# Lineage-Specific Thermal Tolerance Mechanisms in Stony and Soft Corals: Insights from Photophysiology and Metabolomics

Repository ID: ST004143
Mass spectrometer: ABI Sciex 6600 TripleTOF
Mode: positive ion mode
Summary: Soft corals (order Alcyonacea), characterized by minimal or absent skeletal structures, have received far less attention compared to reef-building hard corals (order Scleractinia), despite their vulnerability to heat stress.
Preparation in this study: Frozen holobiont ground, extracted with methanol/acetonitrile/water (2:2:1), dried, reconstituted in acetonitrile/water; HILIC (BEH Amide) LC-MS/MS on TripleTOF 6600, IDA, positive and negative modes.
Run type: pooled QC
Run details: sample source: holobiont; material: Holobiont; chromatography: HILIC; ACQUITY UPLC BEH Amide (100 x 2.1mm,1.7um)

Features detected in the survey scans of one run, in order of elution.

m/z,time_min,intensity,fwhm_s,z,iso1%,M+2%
372.347,1.54,1.2e6,24,-,-,-
203.129,1.54,1.1e6,6,-,-,-
588.414,1.55,3.6e6,11,2,79,-
214.109,1.55,1.6e6,75,-,-,-
297.144,1.55,1.5e6,16,-,-,-
359.258,1.55,1.4e6,23,-,-,-
285.221,1.55,1.1e6,11,-,-,-
88.514,1.56,5.4e6,24,-,-,-
114.091,1.56,1.8e6,107,-,-,-
159.067,1.56,1.3e6,43,-,-,-
191.129,1.56,1.1e6,19,-,-,-
84.064,1.56,1.1e6,11,-,-,-
936.371,1.56,1.0e6,6,-,-,-
166.098,1.57,2.0e6,70,-,-,-
977.524,1.57,1.7e6,32,-,-,-
607.436,1.57,1.5e6,14,-,-,-
188.118,1.57,1.5e6,53,-,-,-
759.482,1.57,1.2e6,7,-,-,-
182.045,1.57,1.1e6,6,-,-,-
765.282,1.57,1.1e6,9,-,-,-
371.219,1.58,1.1e7,11,1,25,-
505.340,1.58,8.2e6,13,1,33,-
262.238,1.58,6.8e6,5,-,-,-
478.329,1.58,3.4e6,13,1,39,-
337.274,1.58,1.4e6,7,-,-,-
203.103,1.58,1.0e6,5,-,-,-
110.060,1.58,9.7e5,13,-,-,-
611.466,1.58,9.6e5,13,-,-,-
313.274,1.59,1.1e7,9,1,23,-
807.572,1.59,8.1e6,39,-,-,-
353.270,1.59,2.8e6,8,-,-,-
331.284,1.59,2.4e6,9,-,-,-
510.364,1.59,1.8e6,7,-,-,-
765.563,1.59,1.5e6,25,-,-,-
609.451,1.60,1.9e6,24,-,-,-
81.070,1.60,1.6e6,18,-,-,-
633.451,1.60,1.6e6,30,-,-,-
88.076,1.60,1.1e6,11,-,-,-
826.313,1.60,9.7e5,5,-,-,-
73.076,1.61,3.3e6,63,-,-,-
515.187,1.61,3.1e6,12,-,-,-
515.319,1.61,2.7e6,12,-,-,-
174.103,1.61,2.3e6,92,-,-,-
306.264,1.61,1.7e6,7,-,-,-
171.117,1.61,1.6e6,8,-,-,-
328.357,1.61,1.3e6,5,-,-,-
809.626,1.61,1.3e6,16,-,-,-
535.289,1.62,5.7e6,11,1,30,-
258.193,1.62,2.9e6,10,-,-,-
95.086,1.62,2.0e6,14,-,-,-
356.134,1.62,1.7e6,15,-,-,-
202.109,1.62,1.5e6,59,-,-,-
323.087,1.62,1.4e6,17,-,-,-
775.478,1.62,9.9e5,4,-,-,-
259.206,1.63,9.6e6,9,1,20,-
493.280,1.63,6.4e6,10,1,31,-
275.200,1.63,6.0e6,9,1,21,-
820.572,1.63,5.7e6,35,1,56,-
89.068,1.63,4.1e6,12,-,-,-
87.055,1.63,3.8e6,60,-,-,-
822.586,1.63,2.8e6,34,-,-,-
596.413,1.63,2.1e6,12,-,-,-
261.221,1.63,2.0e6,9,-,-,-
159.117,1.63,1.9e6,22,-,-,-
119.086,1.63,1.7e6,5,-,-,-
159.092,1.63,1.5e6,19,-,-,-
119.060,1.63,1.5e6,32,-,-,-
131.086,1.63,1.4e6,18,-,-,-
777.493,1.63,1.4e6,9,-,-,-
291.118,1.63,1.1e6,5,-,-,-
216.183,1.63,1.1e6,4,-,-,-
791.576,1.63,1.0e6,5,-,-,-
99.055,1.64,1.5e7,73,-,-,-
402.159,1.64,1.4e7,18,1,18,-
530.333,1.64,7.9e6,9,1,29,-
333.242,1.64,7.3e6,13,1,26,-
241.195,1.64,4.8e6,11,-,-,-
331.227,1.64,4.4e6,14,1,26,-
101.071,1.64,4.3e6,119,-,-,-
85.076,1.64,3.1e6,88,-,-,-
495.296,1.64,3.0e6,9,1,38,-
610.426,1.64,2.8e6,9,2,68,-
277.216,1.64,2.6e6,10,-,-,-
284.295,1.64,2.5e6,17,-,-,-
347.335,1.64,2.3e6,28,-,-,-
147.092,1.64,1.9e6,65,-,-,-
161.132,1.64,1.7e6,20,-,-,-
335.258,1.64,1.6e6,19,-,-,-
551.261,1.64,1.4e6,7,-,-,-
758.602,1.64,1.1e6,7,-,-,-
217.195,1.64,1.0e6,5,-,-,-
173.107,1.64,1.0e6,5,-,-,-
169.101,1.64,1.0e6,5,-,-,-
185.132,1.64,9.9e5,5,-,-,-
240.182,1.64,9.7e5,6,-,-,-
84.056,1.66,7.3e6,94,-,-,-
112.087,1.66,3.8e6,75,-,-,-
949.571,1.66,3.7e6,31,-,-,-
114.066,1.66,2.6e6,71,-,-,-
673.234,1.66,1.2e6,11,-,-,-
85.511,1.66,1.1e6,20,-,-,-
718.242,1.66,1.0e6,4,-,-,-
75.055,1.66,9.7e5,7,-,-,-
574.432,1.67,5.2e6,8,1,38,-
143.118,1.67,2.1e6,6,-,-,-
660.251,1.67,1.3e6,5,-,-,-
326.143,1.67,1.2e6,5,-,-,-
550.222,1.67,1.2e6,10,-,-,-
388.254,1.68,2.2e6,10,-,-,-
201.113,1.68,1.4e6,36,-,-,-
400.171,1.68,1.4e6,13,-,-,-
597.417,1.68,1.1e6,5,-,-,-
349.274,1.70,9.4e6,6,1,22,-
300.326,1.70,5.4e6,7,1,21,-
560.415,1.70,3.1e6,7,1,37,-
331.263,1.70,2.0e6,5,-,-,-
325.237,1.70,1.3e6,9,-,-,-
265.119,1.70,1.3e6,5,-,-,-
136.112,1.70,1.2e6,11,-,-,-
233.190,1.70,1.2e6,3,-,-,-
178.097,1.70,1.1e6,12,-,-,-
367.284,1.71,1.5e7,5,1,23,-
285.242,1.71,1.9e6,8,-,-,-
86.060,1.71,1.4e6,17,-,-,-
817.600,1.71,1.2e6,12,-,-,-
153.113,1.71,9.8e5,7,-,-,-
582.398,1.72,1.6e6,7,-,-,-
768.554,1.72,1.5e6,3,-,-,-
103.050,1.72,1.2e6,15,-,-,-
450.379,1.73,1.2e7,4,1,25,-
823.592,1.73,1.6e6,21,-,-,-
336.239,1.73,1.4e6,7,-,-,-
755.578,1.73,1.4e6,12,-,-,-
674.267,1.73,1.2e6,10,-,-,-
801.509,1.73,1.2e6,16,-,-,-
413.155,1.73,1.0e6,7,-,-,-
953.521,1.74,1.8e6,29,-,-,-
186.103,1.74,1.3e6,28,-,-,-
794.567,1.74,1.1e6,13,-,-,-
346.331,1.75,9.0e6,44,-,-,-
363.251,1.75,4.1e6,14,-,-,-
125.071,1.75,3.5e6,55,-,-,-
765.561,1.75,1.1e6,7,-,-,-
160.087,1.77,2.9e6,84,-,-,-
140.107,1.77,2.9e6,74,-,-,-
151.123,1.77,2.3e6,76,-,-,-
272.295,1.78,4.5e6,5,-,-,-
403.284,1.78,3.5e6,6,-,-,-
586.225,1.78,3.3e6,25,-,-,-
790.572,1.78,2.5e6,15,-,-,-
165.113,1.78,2.4e6,90,-,-,-
294.279,1.78,2.1e6,7,-,-,-
532.385,1.78,1.7e6,6,-,-,-
86.953,1.78,1.4e6,26,-,-,-
587.319,1.78,1.2e6,3,-,-,-
696.541,1.78,1.1e6,11,-,-,-
523.382,1.78,9.8e5,8,-,-,-
632.440,1.79,2.7e6,9,2,74,-
800.505,1.79,2.0e6,22,-,-,-
72.081,1.79,1.6e6,52,-,-,-
107.060,1.79,1.5e6,46,-,-,-
904.592,1.79,1.4e6,20,-,-,-
804.549,1.79,1.4e6,16,-,-,-
582.364,1.79,1.3e6,5,-,-,-
951.508,1.79,1.1e6,6,-,-,-
88.956,1.80,1.2e7,32,-,-,-
803.613,1.80,9.6e6,36,-,-,-
756.590,1.80,2.7e6,36,-,-,-
342.138,1.80,1.4e6,16,-,-,-
818.604,1.81,4.5e6,39,1,46,-
561.304,1.81,2.3e6,7,-,-,-
213.113,1.81,1.7e6,79,-,-,-
798.591,1.81,1.3e6,10,-,-,-
791.575,1.81,1.2e6,5,-,-,-
285.221,1.82,2.8e6,7,-,-,-
556.349,1.82,2.5e6,8,-,-,-
800.701,1.82,1.9e6,20,-,-,-
501.171,1.82,1.2e6,12,-,-,-
751.547,1.82,1.0e6,3,-,-,-
377.268,1.83,7.8e6,7,1,29,-
89.068,1.83,6.0e6,16,-,-,-
432.280,1.83,2.0e6,12,-,-,-
136.062,1.83,1.5e6,17,-,-,-
251.103,1.83,1.2e6,13,-,-,-
260.113,1.84,2.4e6,10,-,-,-
89.179,1.84,1.5e6,28,-,-,-
263.237,1.84,1.4e6,4,-,-,-
183.117,1.84,1.4e6,9,-,-,-
154.061,1.84,1.2e6,26,-,-,-
356.154,1.85,8.9e6,65,-,-,-
939.547,1.85,4.2e6,9,1,80,45
280.263,1.85,3.8e6,7,-,-,-
754.575,1.85,2.4e6,28,-,-,-
955.542,1.85,1.9e6,16,-,-,-
298.274,1.85,1.7e6,6,-,-,-
776.604,1.86,3.9e6,23,1,56,-
407.374,1.86,2.1e6,8,-,-,-
661.465,1.86,1.4e6,7,-,-,-
99.081,1.86,1.3e6,30,-,-,-
74.097,1.86,1.2e6,8,-,-,-
